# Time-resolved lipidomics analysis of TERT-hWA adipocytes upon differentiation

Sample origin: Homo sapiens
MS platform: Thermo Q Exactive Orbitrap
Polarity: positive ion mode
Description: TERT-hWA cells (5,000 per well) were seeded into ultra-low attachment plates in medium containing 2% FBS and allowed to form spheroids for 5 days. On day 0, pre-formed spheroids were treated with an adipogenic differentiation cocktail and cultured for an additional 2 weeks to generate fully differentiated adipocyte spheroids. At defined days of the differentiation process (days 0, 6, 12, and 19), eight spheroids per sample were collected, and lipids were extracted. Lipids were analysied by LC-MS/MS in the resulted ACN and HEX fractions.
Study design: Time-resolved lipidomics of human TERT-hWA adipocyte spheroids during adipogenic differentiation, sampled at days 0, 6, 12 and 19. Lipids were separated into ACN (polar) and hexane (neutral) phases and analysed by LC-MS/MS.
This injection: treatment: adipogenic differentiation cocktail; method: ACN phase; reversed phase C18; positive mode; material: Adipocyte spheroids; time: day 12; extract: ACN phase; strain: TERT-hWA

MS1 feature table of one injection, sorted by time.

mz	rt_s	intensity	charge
377.3268	903	4.4e4	-
257.0999	903	4.3e4	-
562.8184	906	5.2e4	-
302.2328	906	3.9e4	-
304.2123	909	4.7e4	-
619.5280	911	7.0e4	-
456.2304	914	5.6e4	-
420.9685	914	4.4e4	-
613.1837	914	4.1e4	-
300.2537	914	3.9e4	-
488.9562	914	3.9e4	-
351.1782	914	3.8e4	-
318.1188	914	3.7e4	-
682.5993	917	5.1e4	-
541.4514	917	4.8e4	-
1032.7740	917	4.5e4	-
539.5430	917	3.6e4	-
432.9190	919	3.6e4	-
489.8766	919	3.5e4	-
448.3507	919	3.4e4	-
276.1195	922	4.2e4	-
336.2384	925	4.4e4	-
421.8891	925	4.1e4	-
289.1413	925	3.4e4	-
801.6858	927	4.5e4	-
688.2012	927	4.2e4	-
278.1316	927	3.7e4	-
256.1547	927	3.5e4	-
327.3819	930	4.5e4	-
309.2837	930	4.0e4	-
273.1390	933	3.9e4	-
470.8127	935	4.6e4	-
295.9428	935	4.2e4	-
479.3941	935	3.4e4	-
276.2174	938	4.7e4	-
305.2522	938	4.6e4	-
328.3213	938	4.5e4	-
845.8010	941	4.5e4	-
346.0321	941	4.1e4	-
585.4776	941	3.7e4	-
693.8376	941	3.5e4	-
420.2601	943	4.7e4	-
353.1940	943	3.6e4	-
834.6810	946	7.8e4	-
538.1646	946	4.2e4	-
278.1316	949	4.8e4	-
439.8726	949	4.1e4	-
640.8345	949	4.0e4	-
284.1862	949	3.6e4	-
326.2543	951	4.6e4	-
368.8719	951	3.6e4	-
309.2838	957	3.9e4	-
336.2384	957	3.7e4	-
672.5265	962	4.2e4	-
505.3649	962	3.9e4	-
273.1391	962	3.8e4	-
666.6881	965	4.0e4	-
373.1398	965	3.5e4	-
381.3413	967	3.9e4	-
513.3718	973	4.7e4	-
346.0321	973	4.1e4	-
693.8375	973	3.5e4	-
330.2642	975	3.9e4	-
536.8786	975	3.6e4	-
980.2800	978	1.5e5	-
337.1625	978	4.3e4	-
276.1196	978	4.1e4	-
420.2603	981	4.3e4	-
322.2956	983	4.1e4	-
265.1050	983	3.6e4	-
468.8156	986	4.4e4	-
765.5788	986	4.2e4	-
462.1472	989	5.7e4	-
439.8724	989	4.4e4	-
327.3820	989	4.0e4	-
284.1862	989	3.9e4	-
293.2099	992	4.5e4	-
432.9191	992	4.4e4	-
761.8238	992	3.8e4	-
647.5595	994	7.6e4	-
352.1031	994	6.6e4	-
538.8006	994	4.8e4	-
338.2321	994	3.8e4	-
321.2404	994	3.4e4	-
666.6884	994	3.4e4	-
954.7568	997	4.3e4	-
289.1414	997	4.1e4	-
378.3582	997	3.5e4	-
379.2534	999	3.8e4	-
625.8497	999	3.3e4	-
279.1209	1002	4.0e4	-
268.1547	1005	6.0e4	-
350.2178	1005	4.5e4	-
563.8221	1005	4.2e4	-
613.1840	1005	4.1e4	-
384.3475	1005	3.9e4	-
359.2544	1005	3.8e4	-
337.1625	1008	4.3e4	-
285.2427	1008	4.2e4	-
273.1390	1008	3.9e4	-
555.1773	1010	4.0e4	-
556.9444	1010	3.7e4	-
441.2110	1010	3.6e4	-
285.1690	1010	3.5e4	-
311.2209	1013	4.3e4	-
427.8472	1013	4.3e4	-
326.2543	1013	4.0e4	-
920.3121	1016	1.3e5	1
304.2123	1016	5.5e4	-
272.9415	1016	3.9e4	-
283.1756	1016	3.9e4	-
298.2459	1018	4.3e4	-
737.5745	1021	4.7e4	-
855.8292	1021	3.7e4	-
286.2744	1024	5.0e4	-
672.5263	1024	3.9e4	-
489.8767	1026	3.9e4	-
1055.2994	1029	1.5e5	1
1054.2987	1029	1.2e5	-
468.8907	1029	5.3e4	-
393.2879	1032	4.4e4	-
344.0351	1032	4.1e4	-
353.1575	1034	3.7e4	-
279.1209	1037	4.1e4	-
585.4776	1040	4.6e4	-
888.7674	1040	4.1e4	-
538.8004	1040	3.7e4	-
457.3504	1042	3.5e4	-
606.7878	1042	3.3e4	-
845.8006	1045	4.4e4	-
601.4724	1045	3.7e4	-
1042.8025	1045	3.6e4	-
448.2914	1047	4.3e4	-
353.1938	1047	4.1e4	-
693.8370	1047	4.0e4	-
312.2529	1047	3.4e4	-
703.8676	1050	3.4e4	-
625.8500	1050	3.4e4	-
381.3413	1053	4.4e4	-
421.8891	1058	4.5e4	-
384.3476	1058	4.4e4	-
274.1888	1058	4.3e4	-
399.2004	1058	4.3e4	-
375.2143	1061	5.7e4	-
271.2271	1061	5.0e4	-
278.1317	1061	4.8e4	-
315.1498	1061	4.3e4	-
369.2977	1061	4.1e4	-
357.2040	1061	3.5e4	-
285.2427	1064	5.4e4	-
765.5783	1064	5.3e4	-
318.1188	1064	4.4e4	-
954.7567	1066	4.0e4	-
536.8035	1069	4.6e4	-
319.2845	1069	4.5e4	-
495.8345	1069	4.2e4	-
555.1774	1069	4.1e4	-
341.1945	1072	4.4e4	-
1128.3176	1074	1.2e5	1
321.2056	1074	4.7e4	-
538.1642	1074	4.3e4	-
344.0350	1074	3.7e4	-
328.2484	1077	5.0e4	-
346.0321	1077	4.6e4	-
298.2458	1077	4.2e4	-
283.1757	1077	4.0e4	-
291.1935	1077	3.3e4	-
274.1887	1080	4.6e4	-
431.2388	1082	4.9e4	-
279.1209	1082	4.2e4	-
306.1914	1085	5.3e4	-
613.1840	1085	4.4e4	-
265.1049	1085	4.0e4	-
463.1315	1085	3.7e4	-
393.2881	1088	5.9e4	-
310.2008	1088	5.2e4	-
604.7906	1088	4.6e4	-
330.2642	1088	4.4e4	-
332.9159	1090	5.7e4	-
322.2955	1090	4.6e4	-
350.2178	1090	4.5e4	-
562.5210	1090	4.3e4	-
845.8001	1093	5.0e4	-
341.0938	1093	4.5e4	-
357.2037	1093	4.4e4	-
368.4254	1096	4.6e4	-
672.5264	1096	4.5e4	-
283.9733	1096	4.2e4	-
322.2227	1096	4.0e4	-
426.8421	1096	3.5e4	-
269.0745	1098	6.8e4	-
823.6795	1101	7.2e4	-
818.7244	1101	6.5e4	-
703.8671	1101	4.4e4	-
402.8250	1104	5.1e4	-
351.1783	1104	4.8e4	-
504.8606	1104	4.5e4	-
300.1137	1104	3.9e4	-
337.1625	1106	4.7e4	-
326.2542	1106	4.5e4	-
797.6640	1109	7.2e4	-
289.1776	1109	4.5e4	-
672.7780	1109	4.0e4	-
404.2646	1109	3.4e4	-
792.7086	1112	6.9e4	-
279.1208	1112	5.1e4	-
341.2669	1112	4.1e4	-
369.2977	1112	4.0e4	-
834.2408	1112	3.8e4	-
625.8500	1114	4.5e4	-
286.1652	1114	3.7e4	-
409.2722	1117	5.7e4	-
468.8904	1117	5.3e4	-
439.8725	1117	4.7e4	-
538.1643	1117	4.4e4	-
300.1810	1120	5.5e4	-
429.3194	1120	5.3e4	-
352.2337	1120	4.9e4	-
357.2037	1120	4.4e4	-
954.7554	1120	4.1e4	-
328.2483	1120	3.9e4	-
855.8292	1122	4.7e4	-
283.9732	1122	4.6e4	-
298.2458	1122	4.5e4	-
348.2021	1122	4.3e4	-
318.1187	1122	4.2e4	-
310.2007	1125	4.8e4	-
329.2302	1128	6.5e4	-
355.1732	1128	4.2e4	-
628.1941	1128	4.1e4	-
379.2528	1130	3.6e4	-
585.4776	1130	3.6e4	-
838.8393	1133	1.5e5	-
626.2127	1133	5.2e4	-
432.9190	1133	4.2e4	-
265.1049	1133	3.8e4	-
888.7666	1133	3.8e4	-
321.2056	1136	4.6e4	-
286.2744	1138	4.4e4	-
315.1498	1138	4.3e4	-
350.2177	1138	4.0e4	-
462.1471	1141	6.6e4	-
319.2845	1141	4.8e4	-
253.1050	1141	4.3e4	-
555.1771	1141	4.2e4	-
761.8241	1141	4.1e4	-
448.3508	1141	3.9e4	-
289.1414	1144	4.6e4	-
321.2406	1144	4.2e4	-
408.3327	1144	3.8e4	-
330.2639	1144	3.7e4	-
263.1624	1144	3.7e4	-
626.8453	1146	1.2e5	-
420.2600	1146	5.4e4	-
563.8221	1146	5.1e4	-
322.2228	1149	5.1e4	-
604.7906	1149	4.3e4	-
307.1520	1149	4.2e4	-
400.9033	1152	5.5e4	-
399.2001	1152	4.8e4	-
495.8344	1152	4.5e4	-
285.1692	1152	4.2e4	-
369.2976	1152	3.9e4	-
538.8003	1154	4.7e4	-
489.8766	1154	4.3e4	-
368.4254	1154	4.3e4	-
353.1939	1154	4.2e4	-
267.2319	1157	4.8e4	-
441.2105	1157	4.5e4	-
283.1754	1157	4.2e4	-
368.2923	1157	4.2e4	-
954.7567	1160	4.8e4	-
601.4718	1160	3.7e4	-
1032.7736	1163	5.6e4	-
448.3508	1163	4.1e4	-
295.1897	1163	3.7e4	-
536.8034	1165	5.3e4	-
330.2640	1165	5.1e4	-
427.8471	1165	5.0e4	-
279.1803	1165	4.7e4	-
538.1640	1165	4.4e4	-
305.1723	1165	4.4e4	-
344.1856	1168	4.9e4	-
431.2376	1168	4.8e4	-
421.8889	1168	4.6e4	-
845.8010	1168	4.2e4	-
606.7878	1168	4.0e4	-
307.3040	1171	4.6e4	-
322.2955	1171	4.4e4	-
555.1775	1171	4.3e4	-
888.7657	1171	3.9e4	-
514.8763	1173	6.2e4	-
327.3819	1173	4.5e4	-
289.1774	1173	4.0e4	-
693.8369	1176	4.6e4	-
703.8677	1178	4.2e4	-
898.7898	1181	1.3e5	1
903.7411	1181	1.0e5	1
700.6281	1181	9.7e4	1
846.7549	1181	6.9e4	-
851.7109	1181	6.3e4	-
794.7238	1181	5.3e4	-
300.2537	1184	4.5e4	-
257.1747	1186	3.9e4	-
872.7713	1189	1.1e5	-
877.7265	1189	1.0e5	1
750.7945	1192	1.1e5	-
315.1497	1194	4.5e4	-
283.9732	1194	4.4e4	-
463.1314	1194	4.2e4	-
604.7905	1197	5.0e4	-
344.2067	1200	4.5e4	-
489.8768	1200	4.4e4	-
252.2173	1200	4.3e4	-
295.1896	1202	4.7e4	-
563.3706	1202	4.6e4	-
328.3213	1202	3.8e4	-
906.8268	1205	9.7e4	-
344.1857	1205	5.3e4	-
271.0331	1208	7.3e4	-
350.2177	1208	5.0e4	-
267.2320	1210	4.9e4	-
888.7652	1210	4.7e4	-
495.8343	1210	4.6e4	-
291.1568	1210	4.3e4	-
399.1999	1213	5.5e4	-
346.0320	1213	5.3e4	-
427.8471	1213	5.2e4	-
431.2376	1213	4.7e4	-
562.5206	1213	4.7e4	-
752.7914	1216	7.9e4	-
631.8096	1216	4.5e4	-
436.8710	1216	4.3e4	-
310.9132	1218	6.3e4	-
286.1651	1218	4.7e4	-
348.2020	1218	4.4e4	-
974.8148	1221	7.1e4	-
311.2204	1221	5.5e4	-
291.1934	1221	5.2e4	-
402.8248	1221	4.9e4	-
697.8499	1221	4.9e4	-
638.6570	1221	4.3e4	-
298.2458	1224	5.2e4	-
855.8291	1224	4.4e4	-
288.2254	1224	3.9e4	-
455.3140	1226	7.1e4	-
702.5369	1226	5.2e4	-
295.1898	1226	4.7e4	-
305.1722	1226	4.4e4	-
672.5259	1226	4.4e4	-
541.4511	1229	6.0e4	-
328.2484	1229	5.5e4	-
253.1049	1229	4.6e4	-
913.7883	1229	4.5e4	-
441.2107	1229	4.2e4	-
583.8798	1232	1.4e5	-
318.1188	1234	4.2e4	-
319.2845	1237	4.9e4	-
399.1785	1240	6.6e4	-
448.3507	1240	6.5e4	-
536.8032	1240	5.4e4	-
845.8004	1240	4.9e4	-
590.3977	1240	4.5e4	-
615.5802	1240	4.4e4	-
895.7163	1242	9.6e4	-
264.9286	1242	8.9e4	-
310.2004	1242	5.7e4	-
338.2320	1242	5.4e4	-
585.4771	1242	5.3e4	-
371.1013	1242	5.3e4	-
285.9648	1242	4.5e4	-
286.2016	1245	6.7e4	-
399.2502	1245	6.3e4	-
833.2424	1245	4.3e4	-
560.4233	1245	4.3e4	-
659.5136	1245	4.0e4	-
822.7546	1247	8.4e4	-
964.7860	1247	7.7e4	-
429.3193	1247	5.5e4	-
265.1050	1247	4.7e4	-
346.0321	1247	4.5e4	-
563.8221	1247	4.2e4	-
286.2743	1247	4.2e4	-
613.1837	1247	4.1e4	-
730.5840	1250	5.4e4	-
375.2142	1250	5.2e4	-
304.2123	1250	4.7e4	-
457.3506	1250	4.4e4	-
295.1897	1250	4.4e4	-
735.5396	1253	8.3e4	1
300.1137	1253	5.8e4	-
468.8155	1255	5.7e4	-
538.8003	1255	5.1e4	-
327.3818	1255	5.0e4	-
463.1313	1255	4.1e4	-
796.7398	1258	7.3e4	-
801.6948	1261	7.2e4	-
556.9440	1261	5.1e4	-
252.2173	1261	4.9e4	-
427.2461	1263	5.3e4	-
